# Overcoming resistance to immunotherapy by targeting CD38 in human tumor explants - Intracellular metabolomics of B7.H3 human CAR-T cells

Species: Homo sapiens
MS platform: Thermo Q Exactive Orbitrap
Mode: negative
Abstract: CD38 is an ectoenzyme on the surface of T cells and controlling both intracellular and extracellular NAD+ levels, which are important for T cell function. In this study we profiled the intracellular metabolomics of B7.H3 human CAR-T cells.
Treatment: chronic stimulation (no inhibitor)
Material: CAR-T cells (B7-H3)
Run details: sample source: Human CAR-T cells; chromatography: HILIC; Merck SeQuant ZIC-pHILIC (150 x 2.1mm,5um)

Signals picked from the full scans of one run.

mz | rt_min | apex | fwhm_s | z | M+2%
277.044 | 7.02 | 1.8e5 | 9 | - | -
254.030 | 7.02 | 1.8e5 | 28 | - | -
226.035 | 7.02 | 1.7e5 | 41 | - | -
127.003 | 7.04 | 1.2e6 | 9 | - | -
139.999 | 7.04 | 1.2e6 | 9 | - | -
285.025 | 7.04 | 8.2e5 | 8 | 1 | -
215.019 | 7.04 | 6.5e5 | 12 | - | -
140.986 | 7.04 | 6.0e5 | 7 | - | -
169.014 | 7.04 | 5.5e5 | 12 | - | -
198.040 | 7.04 | 4.7e5 | 15 | - | -
154.998 | 7.04 | 4.3e5 | 8 | - | -
466.083 | 7.04 | 2.1e5 | 6 | - | -
347.062 | 7.04 | 2.0e5 | 15 | - | -
300.035 | 7.04 | 1.8e5 | 10 | - | -
383.046 | 7.06 | 1.2e6 | 21 | 1 | -
154.014 | 7.06 | 7.3e5 | 15 | - | -
351.104 | 7.06 | 7.0e5 | 17 | 1 | -
199.024 | 7.06 | 6.3e5 | 10 | 1 | -
381.030 | 7.06 | 5.1e5 | 9 | - | -
265.046 | 7.06 | 3.5e5 | 9 | - | -
273.025 | 7.06 | 3.5e5 | 9 | - | -
98.025 | 7.06 | 3.3e5 | 68 | - | -
210.040 | 7.06 | 3.0e5 | 19 | - | -
124.991 | 7.06 | 2.8e5 | 7 | - | -
163.051 | 7.06 | 2.7e5 | 13 | - | -
235.045 | 7.06 | 2.4e5 | 16 | - | -
116.983 | 7.06 | 2.3e5 | 13 | - | -
361.041 | 7.06 | 2.0e5 | 8 | - | -
395.073 | 7.06 | 2.0e5 | 19 | - | -
207.051 | 7.06 | 2.0e5 | 59 | - | -
289.056 | 7.08 | 7.6e5 | 15 | - | -
155.046 | 7.08 | 6.5e5 | 14 | - | -
339.056 | 7.08 | 5.9e5 | 13 | - | -
349.041 | 7.08 | 2.4e5 | 9 | - | -
425.083 | 7.10 | 5.8e5 | 13 | 1 | -
171.066 | 7.10 | 4.7e5 | 12 | - | -
110.024 | 7.10 | 4.1e5 | 15 | - | -
161.045 | 7.10 | 2.3e5 | 15 | - | -
182.009 | 7.12 | 1.1e6 | 13 | 1 | -
158.014 | 7.12 | 7.0e5 | 7 | - | -
205.035 | 7.12 | 6.9e5 | 10 | - | -
330.063 | 7.12 | 5.1e5 | 15 | - | -
197.056 | 7.12 | 3.6e5 | 25 | - | -
124.004 | 7.12 | 2.7e5 | 14 | - | -
327.019 | 7.12 | 2.0e5 | 9 | - | -
178.982 | 7.12 | 1.8e5 | 7 | - | -
223.045 | 7.13 | 4.4e5 | 12 | - | -
143.035 | 7.13 | 4.0e5 | 16 | - | -
228.098 | 7.13 | 1.9e5 | 13 | - | -
189.040 | 7.15 | 1.3e6 | 12 | 1 | -
364.052 | 7.15 | 3.6e5 | 8 | - | -
353.036 | 7.15 | 2.4e5 | 9 | - | -
202.052 | 7.15 | 1.9e5 | 7 | - | -
302.051 | 7.17 | 3.2e5 | 19 | - | -
249.061 | 7.19 | 1.3e6 | 45 | 1 | 7
301.067 | 7.19 | 1.3e6 | 12 | 1 | -
99.009 | 7.19 | 9.5e5 | 29 | - | -
217.035 | 7.19 | 7.9e5 | 19 | 1 | -
245.030 | 7.19 | 6.9e5 | 22 | - | -
169.062 | 7.19 | 6.4e5 | 14 | - | -
215.067 | 7.19 | 4.3e5 | 12 | - | -
323.049 | 7.19 | 3.1e5 | 12 | - | -
197.045 | 7.19 | 2.9e5 | 12 | - | -
121.082 | 7.19 | 2.7e5 | 10 | - | -
211.072 | 7.19 | 2.7e5 | 21 | - | -
292.067 | 7.19 | 2.0e5 | 15 | - | -
304.067 | 7.21 | 1.5e6 | 10 | 1 | -
319.067 | 7.21 | 1.3e6 | 14 | 1 | -
126.905 | 7.21 | 9.3e5 | 8 | - | -
254.015 | 7.21 | 7.3e5 | 26 | - | -
151.026 | 7.21 | 4.9e5 | 9 | - | -
241.035 | 7.21 | 3.5e5 | 39 | - | -
226.996 | 7.21 | 3.5e5 | 30 | - | -
241.046 | 7.21 | 3.3e5 | 12 | - | -
137.035 | 7.23 | 8.3e5 | 29 | 1 | -
71.014 | 7.23 | 5.0e5 | 29 | - | -
162.960 | 7.23 | 4.8e5 | 46 | - | -
250.035 | 7.23 | 1.8e5 | 14 | - | -
283.033 | 7.23 | 1.8e5 | 10 | - | -
100.004 | 7.25 | 2.4e5 | 132 | - | -
222.024 | 7.25 | 2.0e5 | 13 | - | -
188.939 | 7.25 | 1.8e5 | 39 | - | -
300.001 | 7.25 | 1.7e5 | 15 | - | -
284.041 | 7.27 | 9.3e5 | 15 | 1 | -
263.040 | 7.27 | 7.2e5 | 29 | 1 | -
113.996 | 7.27 | 5.6e5 | 13 | 1 | -
125.900 | 7.27 | 1.9e5 | 20 | - | -
293.996 | 7.29 | 6.0e5 | 13 | - | -
203.056 | 7.29 | 5.0e5 | 16 | - | -
163.113 | 7.29 | 4.1e5 | 87 | - | -
130.998 | 7.29 | 3.7e5 | 14 | - | -
318.063 | 7.29 | 3.5e5 | 10 | - | -
145.050 | 7.29 | 3.1e5 | 10 | - | -
425.057 | 7.29 | 3.0e5 | 8 | - | -
228.931 | 7.29 | 2.8e5 | 49 | - | -
391.088 | 7.29 | 2.4e5 | 64 | - | -
450.947 | 7.29 | 1.9e5 | 16 | - | -
334.896 | 7.29 | 1.7e5 | 23 | - | -
391.032 | 7.31 | 6.6e5 | 9 | 1 | -
187.097 | 7.31 | 4.4e5 | 14 | - | -
